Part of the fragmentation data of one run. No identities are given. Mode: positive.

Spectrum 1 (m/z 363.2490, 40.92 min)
> (91.0923;57)
> (92.0375;54)
> (95.0843;89)
> (109.1000;135)
> (114.9014;55)
> (123.1152;95)
> (133.0840;67)
> (149.0215;999)
> (201.9176;55)
> (242.8634;55)
> (256.1202;56)
> (266.8923;66)
> (271.9633;57)
> (319.2635;53)
> (322.8491;194)
> (345.2123;61)
> (350.0131;52)
> (363.2540;400)

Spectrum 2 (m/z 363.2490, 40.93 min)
> (148.9739;175)
> (195.1011;31)
> (247.1199;999)
> (265.0795;200)
> (293.2200;26)
> (303.1319;52)
> (307.1117;34)
> (321.1289;33)
> (327.2132;31)
> (345.3121;160)
> (346.2022;38)

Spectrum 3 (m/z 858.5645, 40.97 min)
> (184.0444;652)
> (508.4572;167)
> (526.0310;110)
> (574.1996;106)
> (585.2969;151)
> (593.6045;110)
> (599.4001;106)
> (673.7477;610)
> (699.7717;116)
> (771.3737;999)
> (773.4302;158)
> (778.5859;185)
> (798.6919;206)
> (799.5933;113)
> (800.9767;103)
> (832.2728;100)
> (840.6346;160)
> (841.6903;239)

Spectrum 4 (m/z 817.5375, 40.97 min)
> (108.9721;65)
> (120.9644;153)
> (126.1148;79)
> (184.0709;999)
> (185.0738;129)
> (231.2638;68)
> (313.2703;297)
> (318.0642;62)
> (335.7231;71)
> (385.2683;199)
> (407.2498;353)
> (433.2233;152)
> (455.6767;73)
> (505.2302;258)
> (507.2277;94)
> (547.9025;80)
> (601.9912;65)
> (681.0635;90)

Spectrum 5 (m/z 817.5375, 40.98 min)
> (431.1853;78)
> (433.2359;233)
> (462.3416;45)
> (481.3438;89)
> (505.2249;999)
> (507.1712;128)
> (631.8459;72)
> (632.6571;84)
> (677.4260;42)
> (688.3301;152)
> (689.6990;29)
> (732.7063;74)
> (756.5271;43)
> (757.7329;113)
> (758.5890;96)
> (773.8652;42)
> (799.6201;129)
> (800.6301;38)

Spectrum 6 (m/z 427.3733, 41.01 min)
> (101.0586;500)
> (109.0996;21)
> (111.0428;999)
> (129.0530;563)
> (147.0635;70)
> (256.2409;20)
> (269.2083;37)
> (334.0710;20)
> (394.6574;21)

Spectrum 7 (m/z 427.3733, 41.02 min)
> (111.0414;28)
> (128.9906;108)
> (141.1269;22)
> (269.1128;999)
> (287.1382;257)
> (367.0098;29)
> (409.2411;79)
> (410.2838;38)

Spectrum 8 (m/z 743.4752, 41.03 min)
> (95.0845;111)
> (97.1002;70)
> (109.1002;103)
> (120.9647;948)
> (121.0991;55)
> (135.1153;73)
> (184.0710;873)
> (185.0757;51)
> (195.0006;159)
> (285.2391;999)
> (311.2544;755)
> (313.2700;789)
> (333.2362;72)
> (339.2852;919)
> (405.1965;165)
> (431.2102;128)
> (433.2267;128)
> (459.2432;139)

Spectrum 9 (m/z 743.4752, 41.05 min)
> (183.9821;53)
> (285.2283;79)
> (311.3456;33)
> (313.2843;38)
> (333.3406;26)
> (339.2328;47)
> (405.1728;537)
> (431.2000;719)
> (433.2877;585)
> (459.2189;999)
> (601.5977;22)
> (602.6478;118)
> (683.4802;150)
> (684.4598;138)
> (699.0190;28)
> (725.4722;225)
> (726.4197;40)

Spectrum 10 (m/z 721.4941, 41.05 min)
> (100.1108;22)
> (184.0709;999)
> (185.0743;128)
> (504.1685;21)

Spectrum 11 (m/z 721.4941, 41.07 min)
> (184.0374;999)
> (185.0289;178)
> (255.0810;62)
> (459.2611;57)
> (504.1070;130)
> (536.5298;77)
> (578.4896;58)
> (580.5621;89)
> (597.6375;55)
> (622.4512;44)
> (623.5393;60)
> (636.2822;127)
> (658.4886;50)
> (661.4598;142)
> (662.6361;44)
> (694.4110;128)
> (703.4756;573)
> (704.4983;124)

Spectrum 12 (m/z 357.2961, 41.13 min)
> (115.0375;598)
> (128.9529;27)
> (133.0479;33)
> (182.9104;25)
> (227.9220;140)
> (230.2740;25)
> (237.9174;55)
> (267.9645;279)
> (268.9913;76)
> (276.8118;33)
> (285.0056;110)
> (286.0067;77)
> (287.0032;431)
> (288.0002;35)
> (298.8428;32)
> (316.8542;999)
> (317.8561;28)
> (326.8491;241)

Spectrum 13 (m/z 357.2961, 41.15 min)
> (113.1156;102)
> (115.1001;290)
> (132.9995;212)
> (227.1390;127)
> (245.0988;999)
> (259.2043;23)
> (269.0981;73)
> (273.3346;21)
> (297.3272;22)
> (299.3281;20)
> (301.2689;36)
> (315.2488;23)
> (321.1268;33)
> (339.2314;190)
> (340.2437;90)
> (349.1872;35)

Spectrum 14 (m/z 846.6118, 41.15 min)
> (105.8636;47)
> (139.9217;43)
> (146.9787;53)
> (147.8738;62)
> (148.9091;56)
> (184.0708;999)
> (264.2637;170)
> (265.2681;204)
> (309.9761;48)
> (661.6262;63)
> (663.4988;149)
> (667.9086;53)
> (697.6320;52)
> (711.1642;42)
> (746.1096;50)
> (767.9502;54)
> (787.4987;76)
> (838.5059;47)

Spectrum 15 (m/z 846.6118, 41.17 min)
> (502.7853;97)
> (503.5602;75)
> (520.8660;62)
> (521.8491;120)
> (660.7178;134)
> (661.7344;999)
> (684.7882;54)
> (714.8026;57)
> (748.9030;54)
> (759.7157;180)
> (786.2228;57)
> (787.5571;238)
> (802.7988;62)
> (804.2465;55)
> (810.5522;65)
> (828.6495;334)
> (829.4679;115)
> (837.4003;51)

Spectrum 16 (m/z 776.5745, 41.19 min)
> (184.0860;999)
> (184.9590;64)
> (410.2619;43)
> (504.1328;45)
> (591.5659;434)
> (592.1738;74)
> (592.9218;48)
> (615.2334;56)
> (635.6549;83)
> (647.4662;40)
> (652.8798;52)
> (668.8386;67)
> (717.3406;47)
> (741.5541;54)
> (742.6438;66)
> (758.5898;922)
> (759.7402;182)
> (776.5632;699)

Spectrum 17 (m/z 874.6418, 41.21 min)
> (561.3810;51)
> (575.9619;45)
> (587.5107;37)
> (590.3738;125)
> (683.3246;62)
> (689.7242;999)
> (727.6700;55)
> (733.8331;47)
> (754.7263;105)
> (787.4655;370)
> (788.4514;89)
> (789.5188;259)
> (812.0479;47)
> (814.3840;53)
> (815.6798;232)
> (824.2128;47)
> (856.6106;135)
> (857.6166;74)

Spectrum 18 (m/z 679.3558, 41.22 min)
> (158.0603;50)
> (177.1097;48)
> (184.0709;999)
> (185.0741;216)
> (186.0755;147)
> (202.9354;48)
> (218.9017;50)
> (220.0822;50)
> (250.8718;49)
> (281.1137;45)
> (285.8846;52)
> (574.3740;49)

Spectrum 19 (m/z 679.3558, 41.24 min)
> (184.0767;411)
> (185.1202;89)
> (373.3551;97)
> (411.2782;92)
> (423.0087;133)
> (435.1771;133)
> (491.3253;96)
> (561.3677;114)
> (582.7142;100)
> (593.8584;105)
> (619.1415;223)
> (621.1635;93)
> (642.5841;123)
> (643.1876;118)
> (661.3634;765)
> (662.4836;999)
> (663.1395;149)
> (670.4949;161)

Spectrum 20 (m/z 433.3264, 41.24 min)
> (98.9831;999)
> (208.9503;203)
> (210.9473;278)
> (212.9435;30)
> (320.9149;37)
> (322.9118;30)

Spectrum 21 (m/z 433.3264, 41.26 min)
> (127.1001;38)
> (141.1278;54)
> (208.8963;57)
> (210.9678;115)
> (275.1268;48)
> (289.1310;39)
> (293.1929;32)
> (307.1838;37)
> (319.0350;142)
> (320.2858;30)
> (320.9024;999)
> (321.9647;34)
> (322.8944;783)
> (323.8899;24)
> (377.0918;32)
> (415.3832;38)
> (416.3027;39)

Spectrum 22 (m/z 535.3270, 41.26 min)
> (367.1416;143)
> (423.2033;999)
> (479.2647;196)

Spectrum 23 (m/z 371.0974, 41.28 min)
> (111.0428;27)
> (116.9666;127)
> (118.9822;24)
> (129.0530;31)
> (159.0128;27)
> (192.8951;25)
> (195.0335;999)
> (266.9959;54)
> (268.9464;70)
> (285.0062;256)
> (310.9927;95)
> (329.0032;104)
> (353.0397;34)
> (355.0654;328)

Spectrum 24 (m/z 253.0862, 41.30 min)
> (95.0844;130)
> (108.9252;936)
> (109.0999;145)
> (116.9666;657)
> (123.1156;89)
> (126.9353;181)
> (132.9613;278)
> (138.9897;70)
> (139.1098;76)
> (150.9536;164)
> (168.9818;999)
> (192.9998;133)
> (195.0333;467)
> (197.1157;57)
> (229.9205;467)
> (235.1797;58)
> (235.2009;82)
> (239.9145;135)

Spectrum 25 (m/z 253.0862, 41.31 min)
> (59.0801;303)
> (123.0957;40)
> (137.1503;40)
> (151.1241;41)
> (154.9954;37)
> (169.0332;101)
> (175.0806;73)
> (177.1249;35)
> (179.1956;39)
> (193.0826;370)
> (194.9727;999)
> (197.2255;56)
> (207.2610;90)
> (211.0226;703)
> (217.2514;229)
> (225.2111;41)
> (235.2119;882)
> (236.1602;65)

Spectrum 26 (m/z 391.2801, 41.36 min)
> (113.0634;272)
> (148.9785;851)
> (166.9823;188)
> (251.0614;21)
> (261.0128;222)
> (279.0754;999)
> (373.2993;39)

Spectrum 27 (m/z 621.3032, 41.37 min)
> (147.1151;34)
> (159.0784;33)
> (193.0385;24)
> (213.1609;38)
> (215.1402;98)
> (223.0488;126)
> (241.1915;20)
> (243.1712;36)
> (244.9944;24)
> (271.2021;199)
> (279.1109;173)
> (335.1728;117)
> (377.0865;44)
> (433.1485;238)
> (453.1171;153)
> (509.1782;306)
> (565.2404;44)
> (621.3019;999)

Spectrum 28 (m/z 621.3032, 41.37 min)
> (215.1547;31)
> (241.1138;75)
> (271.1914;126)
> (279.0732;65)
> (335.1140;163)
> (433.1104;150)
> (453.1077;32)
> (509.1691;434)
> (565.2631;999)

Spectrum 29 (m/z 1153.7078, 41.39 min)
> (515.4604;347)
> (627.5347;462)
> (809.2949;155)
> (833.4779;340)
> (839.6902;408)
> (884.5175;155)
> (944.1155;390)
> (978.7971;181)
> (985.2887;456)
> (1022.6465;395)
> (1030.5450;428)
> (1047.7704;267)
> (1079.5808;237)
> (1092.7004;243)
> (1109.5723;303)
> (1124.3983;999)
> (1136.1156;693)
> (1139.2412;268)

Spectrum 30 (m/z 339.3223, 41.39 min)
> (93.0687;28)
> (95.0845;999)
> (97.1001;479)
> (109.0999;658)
> (111.1155;243)
> (121.0997;69)
> (123.1154;351)
> (125.1307;47)
> (135.1149;57)
> (137.1308;168)
> (139.1102;26)
> (149.1303;52)
> (151.1460;63)
> (163.1460;29)
> (165.1615;34)
> (247.2381;28)
> (249.2544;64)
> (267.2649;154)

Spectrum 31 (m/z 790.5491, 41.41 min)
> (184.0403;42)
> (198.9998;40)
> (307.2284;34)
> (435.2416;542)
> (453.4084;63)
> (463.2746;393)
> (509.7591;40)
> (511.1828;35)
> (605.6422;999)
> (644.6823;46)
> (649.3719;43)
> (727.9425;34)
> (730.3287;67)
> (731.5270;214)
> (732.6399;88)
> (763.5889;63)
> (772.6318;242)
> (773.6670;80)

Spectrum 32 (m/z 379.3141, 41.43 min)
> (138.9775;71)
> (193.1779;73)
> (217.2466;68)
> (232.0670;59)
> (251.1815;59)
> (267.0484;122)
> (276.1883;67)
> (295.1546;66)
> (296.9136;71)
> (319.2779;195)
> (320.2899;61)
> (321.1253;162)
> (323.2814;66)
> (335.1041;69)
> (349.1995;68)
> (361.3252;999)
> (362.2679;282)
> (365.3398;75)

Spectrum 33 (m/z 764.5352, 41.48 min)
> (124.9978;21)
> (184.0709;999)
> (185.0743;156)
> (186.0752;81)
> (339.2855;25)
> (623.4919;24)

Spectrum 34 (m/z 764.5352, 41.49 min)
> (184.0562;572)
> (409.2606;121)
> (435.0520;123)
> (463.1458;111)
> (573.6785;122)
> (579.4586;844)
> (605.3669;99)
> (623.5229;999)
> (666.5228;165)
> (683.4004;133)
> (704.6538;188)
> (705.6119;167)
> (706.6219;228)
> (720.5598;159)
> (729.2300;288)
> (746.5653;868)
> (747.5061;257)
> (755.5481;190)

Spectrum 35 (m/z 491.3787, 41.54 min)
> (262.1467;126)
> (270.2891;240)
> (305.1808;126)
> (341.1120;229)
> (359.1640;119)
> (389.3757;298)
> (406.8738;176)
> (408.2022;121)
> (409.1156;217)
> (415.4839;227)
> (431.2475;719)
> (433.3542;228)
> (447.9571;511)
> (449.3645;180)
> (455.4295;161)
> (473.3518;999)
> (474.3352;452)
> (483.2959;186)

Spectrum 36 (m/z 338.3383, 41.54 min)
> (95.0515;26)
> (96.9322;26)
> (135.0936;33)
> (149.1346;28)
> (156.1527;32)
> (163.0693;23)
> (191.1545;45)
> (212.2277;45)
> (240.2825;56)
> (265.3274;30)
> (268.3081;59)
> (278.1286;39)
> (279.0331;25)
> (282.3372;45)
> (296.3177;41)
> (303.2717;477)
> (320.1970;99)
> (321.2716;999)

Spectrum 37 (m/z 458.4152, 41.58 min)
> (156.1364;62)
> (174.1467;352)
> (325.3063;999)
> (440.4048;43)
> (458.4147;934)

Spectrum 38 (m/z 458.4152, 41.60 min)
> (174.0586;104)
> (325.2382;999)
> (326.2083;27)
> (440.4777;84)
> (441.3608;37)

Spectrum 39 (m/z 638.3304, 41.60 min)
> (133.0841;22)
> (184.0715;49)
> (283.2586;41)
> (311.2901;40)
> (325.2978;25)
> (337.0204;40)
> (393.0808;91)
> (394.0839;62)
> (470.1132;29)
> (504.6526;22)
> (525.1722;124)
> (526.1755;335)
> (581.2348;115)
> (582.2380;999)
> (592.2635;21)

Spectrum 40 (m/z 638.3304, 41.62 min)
> (581.3043;127)
> (582.2452;999)
> (620.3923;74)
> (621.4520;185)
> (629.7086;21)

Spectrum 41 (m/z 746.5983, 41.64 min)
> (183.9908;999)
> (184.9743;25)
> (364.2507;203)
> (383.2711;112)
> (432.3603;24)
> (506.3924;20)
> (547.3955;75)
> (605.5166;269)
> (688.5402;26)
> (703.5686;35)
> (710.4662;39)
> (711.3595;24)
> (728.4363;240)
> (729.4069;107)

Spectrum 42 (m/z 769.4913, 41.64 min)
> (95.0847;23)
> (120.9647;629)
> (146.9795;24)
> (184.0710;337)
> (185.0745;44)
> (195.0006;103)
> (311.2544;999)
> (333.2359;117)
> (339.2851;968)
> (361.2666;126)
> (413.2023;27)
> (431.2114;764)
> (441.2314;26)
> (459.2426;675)
> (465.2301;26)
> (710.5107;35)

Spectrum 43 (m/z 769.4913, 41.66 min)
> (184.0552;29)
> (311.2672;63)
> (333.1821;27)
> (339.3045;43)
> (431.2421;922)
> (459.2374;999)
> (709.5990;20)
> (710.6047;90)
> (713.6077;26)
> (751.5593;118)

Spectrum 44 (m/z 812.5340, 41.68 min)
> (184.0672;118)
> (207.9622;692)
> (454.3970;125)
> (517.2866;54)
> (530.5086;54)
> (548.2533;68)
> (594.3750;58)
> (605.6547;712)
> (627.5828;549)
> (629.6935;52)
> (714.6047;357)
> (725.5813;999)
> (752.4230;102)
> (753.7388;131)
> (754.7008;135)
> (756.4008;243)
> (769.6318;73)
> (794.5858;160)

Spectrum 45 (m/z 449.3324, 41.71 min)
> (109.1415;112)
> (255.2386;307)
> (290.2602;142)
> (295.2378;88)
> (309.2321;85)
> (337.2011;135)
> (356.3329;189)
> (363.9359;88)
> (369.4570;86)
> (376.1400;88)
> (387.4174;209)
> (389.1975;462)
> (393.1364;999)
> (405.2066;356)
> (406.2544;197)
> (413.2424;335)
> (428.3559;257)
> (431.3098;829)

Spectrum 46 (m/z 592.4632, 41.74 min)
> (104.1059;999)
> (124.9985;39)
> (184.0710;189)
> (592.4616;409)

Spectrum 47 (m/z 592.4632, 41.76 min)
> (184.1463;97)
> (240.0326;77)
> (395.3302;72)
> (492.0257;79)
> (505.4173;112)
> (507.5481;108)
> (515.3869;134)
> (530.4674;198)
> (531.3039;206)
> (532.5287;126)
> (533.3365;108)
> (534.4581;164)
> (536.2465;87)
> (557.2900;198)
> (574.4092;936)
> (575.4486;999)
> (576.2442;78)
> (584.1605;368)

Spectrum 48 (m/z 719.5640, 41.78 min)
> (184.0297;992)
> (185.0518;34)
> (381.3469;25)
> (463.2497;107)
> (484.2731;36)
> (578.8793;27)
> (621.7009;23)
> (646.2710;24)
> (659.3834;29)
> (660.7576;23)
> (701.6046;999)
> (702.4647;153)
> (707.7878;37)

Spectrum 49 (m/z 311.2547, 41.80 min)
> (93.0689;203)
> (95.0845;477)
> (97.0638;74)
> (97.1001;338)
> (107.0843;237)
> (109.1000;270)
> (111.0793;102)
> (111.1156;136)
> (121.0998;534)
> (123.1155;188)
> (125.0948;79)
> (135.1152;466)
> (137.1309;122)
> (149.1306;211)
> (163.1464;94)
> (219.2081;108)
> (237.2182;87)
> (311.2547;999)

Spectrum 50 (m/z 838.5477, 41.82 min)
> (120.9649;179)
> (129.8594;85)
> (184.0709;586)
> (207.9954;999)
> (292.0810;96)
> (341.1976;94)
> (342.9757;94)
> (370.1689;204)
> (402.1595;437)
> (554.1861;95)
> (588.3327;109)
> (620.3204;540)
> (631.5544;210)
> (653.5504;222)
> (655.6123;184)
> (693.2128;112)
> (701.3588;93)
> (782.4017;144)

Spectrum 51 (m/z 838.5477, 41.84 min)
> (588.4796;487)
> (620.4288;999)
> (631.7068;160)
> (653.6479;683)
> (655.5155;406)
> (684.1899;135)
> (736.4281;133)
> (740.4576;202)
> (751.0382;169)
> (751.7299;165)
> (753.6421;566)
> (758.6351;239)
> (778.5732;227)
> (779.6980;691)
> (780.7604;237)
> (782.5973;568)
> (794.5391;138)
> (820.6128;737)

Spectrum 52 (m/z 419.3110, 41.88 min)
> (85.0930;52)
> (127.0496;381)
> (148.9648;227)
> (261.0356;56)
> (265.2561;27)
> (275.0682;999)
> (289.0988;38)
> (293.1059;223)
> (401.2874;77)

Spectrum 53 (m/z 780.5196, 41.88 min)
> (97.0612;22)
> (146.9799;188)
> (184.0711;999)
> (185.0747;79)
> (186.0758;70)
> (366.6888;26)
> (402.2413;25)
> (469.0692;23)
> (525.7169;22)
> (532.4256;23)
> (562.2471;47)
> (575.4980;51)
> (597.4778;448)
> (607.5346;24)
> (720.3963;40)
> (721.4679;255)
> (730.8906;22)
> (752.4047;35)

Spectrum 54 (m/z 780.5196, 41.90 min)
> (184.0703;85)
> (185.0318;28)
> (562.3000;121)
> (575.6466;29)
> (595.2271;32)
> (597.4404;69)
> (639.5749;87)
> (652.4874;50)
> (717.7130;23)
> (720.4287;41)
> (721.5605;999)
> (722.5604;99)
> (724.5302;68)
> (737.6622;105)
> (739.0757;41)
> (762.6541;94)
> (763.4541;79)
> (765.0221;26)

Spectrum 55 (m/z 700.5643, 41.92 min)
> (184.1044;234)
> (265.2627;23)
> (284.2163;21)
> (474.1899;21)
> (520.5924;195)
> (538.5430;45)
> (568.0350;25)
> (580.5822;23)
> (615.4523;79)
> (641.5688;87)
> (642.4986;50)
> (655.7710;25)
> (665.5420;33)
> (669.1349;20)
> (682.6168;999)
> (683.5869;164)
> (691.4880;25)

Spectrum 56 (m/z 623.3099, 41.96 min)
> (184.0432;87)
> (201.1796;60)
> (272.2987;56)
> (273.3350;73)
> (280.1486;69)
> (335.3146;56)
> (337.3397;432)
> (339.3112;849)
> (434.1980;75)
> (435.2462;156)
> (510.4599;242)
> (511.1961;215)
> (565.3282;80)
> (566.5323;283)
> (567.3468;999)
> (587.5922;92)
> (605.2782;175)
> (606.4053;98)

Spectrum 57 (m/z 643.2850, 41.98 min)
> (309.3370;167)
> (311.2859;121)
> (327.0841;125)
> (339.3278;130)
> (369.2671;100)
> (499.7921;140)
> (545.5328;559)
> (567.6352;133)
> (583.5046;131)
> (584.1395;168)
> (585.1465;257)
> (597.6551;207)
> (600.3793;197)
> (607.4598;106)
> (616.2776;145)
> (625.3799;999)
> (626.3147;418)
> (629.2686;178)

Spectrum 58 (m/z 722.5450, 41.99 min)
> (184.0710;123)
> (185.0745;19)
> (186.0754;6)
> (504.1695;6)
> (722.5444;999)

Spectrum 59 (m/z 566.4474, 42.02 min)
> (104.1058;999)
> (124.9983;37)
> (184.0709;180)
> (566.4470;411)

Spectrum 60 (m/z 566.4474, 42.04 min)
> (177.0632;85)
> (184.1282;161)
> (237.2744;93)
> (261.2650;83)
> (350.2603;84)
> (372.0926;140)
> (463.4485;110)
> (489.5622;123)
> (506.4226;196)
> (507.3595;141)
> (508.3984;124)
> (509.2677;115)
> (510.2823;444)
> (521.9970;90)
> (523.2595;193)
> (548.3118;999)
> (549.4513;710)
> (557.7568;137)

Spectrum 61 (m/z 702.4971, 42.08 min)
> (183.9836;999)
> (219.1924;28)
> (220.1427;70)
> (306.1042;84)
> (339.2627;24)
> (364.1821;87)
> (484.2098;332)
> (496.2696;33)
> (503.3699;89)
> (524.3389;128)
> (642.3052;24)
> (643.5927;27)
> (646.4391;40)
> (679.6122;27)
> (684.4059;120)
> (685.5216;101)

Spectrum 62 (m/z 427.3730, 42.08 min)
> (95.0848;27)
> (101.0586;782)
> (111.0428;999)
> (121.9863;23)
> (129.0531;432)
> (146.1826;23)
> (147.0633;42)
> (165.0889;194)
> (189.0877;33)
> (203.1040;146)
> (217.1206;26)
> (229.0004;31)
> (231.1380;31)
> (254.0751;25)
> (259.8413;23)
> (267.1497;23)
> (324.3186;35)
> (329.9945;27)

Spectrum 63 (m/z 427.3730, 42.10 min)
> (111.0560;33)
> (128.9739;133)
> (141.0850;21)
> (164.9850;28)
> (269.1281;999)
> (287.2520;260)
> (409.2589;71)
> (410.2533;31)

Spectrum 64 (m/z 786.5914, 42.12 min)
> (183.9927;999)
> (293.1742;36)
> (447.2180;66)
> (448.2277;43)
> (458.2104;50)
> (476.3371;60)
> (520.3830;126)
> (522.3370;254)
> (601.5720;53)
> (645.6023;283)
> (701.6904;29)
> (726.6849;27)
> (727.5135;149)
> (730.4208;55)
> (741.4211;67)
> (743.6447;57)
> (768.5979;346)
> (769.7341;73)

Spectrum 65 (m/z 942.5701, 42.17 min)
> (679.4735;257)
> (687.0461;296)
> (700.9503;269)
> (855.5670;379)
> (857.5483;999)
> (866.4521;269)
> (878.1604;261)
> (879.4761;317)
> (882.6029;318)
> (883.7787;421)
> (884.5380;385)
> (897.1709;237)
> (898.8623;251)
> (906.6985;565)
> (912.3962;262)
> (924.0153;340)
> (924.7491;931)
> (925.8094;914)

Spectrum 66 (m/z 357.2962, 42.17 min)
> (90.0473;41)
> (95.0848;47)
> (109.8526;34)
> (115.0375;999)
> (136.1249;34)
> (154.8258;34)
> (227.9222;209)
> (237.9194;54)
> (265.9383;65)
> (267.9643;210)
> (279.9507;52)
> (286.0091;34)
> (287.0041;180)
> (291.1218;37)
> (310.9972;38)
> (316.8541;939)
> (317.8604;47)
> (326.8491;313)

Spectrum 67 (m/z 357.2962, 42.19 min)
> (113.0992;108)
> (115.0557;225)
> (132.9315;245)
> (227.1241;126)
> (245.0812;999)
> (265.1705;22)
> (283.1956;30)
> (297.0011;50)
> (299.2621;38)
> (339.1560;170)
> (340.2289;63)

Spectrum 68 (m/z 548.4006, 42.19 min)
> (155.0084;67)
> (376.3890;999)
> (394.3990;488)
> (474.3641;157)
> (530.3897;237)
> (548.3989;244)

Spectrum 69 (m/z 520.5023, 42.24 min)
> (133.0844;34)
> (171.1357;48)
> (252.2652;116)
> (256.2603;24)
> (264.2651;999)
> (282.2754;193)

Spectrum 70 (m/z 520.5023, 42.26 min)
> (171.1591;29)
> (211.2056;23)
> (264.1835;875)
> (442.3862;23)
> (460.3203;41)
> (461.4290;26)
> (462.2196;52)
> (490.4905;171)
> (502.4450;999)
> (503.2739;591)
> (504.0992;45)
> (511.8008;42)
> (512.4105;31)

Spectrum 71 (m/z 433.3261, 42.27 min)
> (98.9831;999)
> (113.0039;21)
> (149.0215;357)
> (208.9502;111)
> (210.9472;186)

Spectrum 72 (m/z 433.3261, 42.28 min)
> (99.1227;66)
> (127.0774;303)
> (141.0761;358)
> (208.9795;69)
> (210.9362;50)
> (275.0938;341)
> (289.0746;295)
> (293.1038;230)
> (307.2502;190)
> (318.9613;153)
> (320.8714;999)
> (321.8445;50)
> (322.8658;681)
> (323.9001;54)
> (377.1140;27)
> (415.3275;36)
> (416.2679;65)

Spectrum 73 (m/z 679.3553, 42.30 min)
> (184.0520;463)
> (309.1516;86)
> (365.1959;72)
> (393.3549;67)
> (427.2355;78)
> (515.3261;77)
> (522.2296;75)
> (533.5850;110)
> (581.6952;97)
> (598.2646;82)
> (605.7349;114)
> (614.5347;70)
> (617.8749;77)
> (619.6224;117)
> (635.1962;95)
> (660.8222;383)
> (661.8491;949)
> (662.5778;999)

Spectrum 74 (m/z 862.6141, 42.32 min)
> (493.7234;59)
> (520.7347;75)
> (536.3951;60)
> (655.7218;70)
> (723.1976;143)
> (742.6483;150)
> (761.3909;86)
> (774.8092;95)
> (775.6411;749)
> (803.1990;81)
> (803.8060;93)
> (804.4741;146)
> (806.4763;134)
> (824.5707;97)
> (826.8796;162)
> (844.7426;999)
> (845.8289;155)
> (847.0759;152)

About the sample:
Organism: Homo sapiens
Acquired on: LTQ Orbitrap Velos
Study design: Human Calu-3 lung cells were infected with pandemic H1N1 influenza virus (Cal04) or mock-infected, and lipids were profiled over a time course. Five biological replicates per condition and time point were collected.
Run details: extract: MPLEx chloroform/methanol, organic phase (lipids); material: cultured lung cells, lipid extract; method: lipidomics LC-MS/MS, positive mode, C18 column, LTQ Orbitrap Velos; time: 48 h; strain: Calu-3; treatment: mock infection
Project: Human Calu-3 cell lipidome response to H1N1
